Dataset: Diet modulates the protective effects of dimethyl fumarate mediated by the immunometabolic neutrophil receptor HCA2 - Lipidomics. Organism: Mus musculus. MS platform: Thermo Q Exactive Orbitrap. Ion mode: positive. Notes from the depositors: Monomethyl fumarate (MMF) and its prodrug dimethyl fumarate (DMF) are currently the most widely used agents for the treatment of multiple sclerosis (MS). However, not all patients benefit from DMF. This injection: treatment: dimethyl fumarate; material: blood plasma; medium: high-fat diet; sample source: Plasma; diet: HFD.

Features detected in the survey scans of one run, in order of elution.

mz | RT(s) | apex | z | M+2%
1869.485 | 1148 | 9.3e5 | 1 | -
1009.796 | 1148 | 8.1e5 | - | -
1041.711 | 1148 | 7.8e5 | - | -
625.515 | 1148 | 7.1e5 | - | -
854.723 | 1148 | 6.1e5 | - | -
1841.400 | 1148 | 5.3e5 | - | -
1196.662 | 1148 | 5.3e5 | - | -
919.633 | 1148 | 5.1e5 | - | -
1331.629 | 1148 | 4.9e5 | - | -
1177.685 | 1148 | 4.3e5 | - | -
1059.682 | 1148 | 4.0e5 | - | -
982.666 | 1148 | 2.6e5 | - | -
566.888 | 1148 | 2.4e5 | - | -
736.572 | 1148 | 2.4e5 | - | -
828.705 | 1148 | 1.9e5 | - | -
1018.781 | 1151 | 6.6e6 | 1 | 27
960.773 | 1151 | 4.0e6 | 1 | 33
1023.738 | 1151 | 2.6e6 | 1 | 28
935.707 | 1151 | 1.0e6 | 1 | 26
1132.887 | 1151 | 7.5e5 | 1 | -
731.614 | 1151 | 3.2e5 | - | -
430.913 | 1151 | 2.0e5 | - | -
1158.900 | 1151 | 2.0e5 | - | -
832.714 | 1153 | 2.8e5 | - | -
512.917 | 1153 | 2.0e5 | - | -
338.341 | 1153 | 1.8e5 | - | -
847.677 | 1154 | 9.1e6 | 1 | -
1774.410 | 1154 | 3.1e6 | 1 | -
1798.408 | 1154 | 1.9e6 | 1 | -
1748.393 | 1154 | 1.8e6 | 1 | 57
856.722 | 1154 | 1.0e6 | 1 | -
1722.382 | 1154 | 7.2e5 | - | -
545.455 | 1154 | 4.9e5 | 1 | -
1040.801 | 1154 | 3.7e5 | - | -
850.689 | 1154 | 3.5e5 | - | -
1020.831 | 1154 | 3.3e5 | - | -
915.775 | 1154 | 2.8e5 | - | -
1062.783 | 1154 | 2.7e5 | - | -
855.724 | 1154 | 2.6e5 | - | -
1129.678 | 1154 | 2.6e5 | - | -
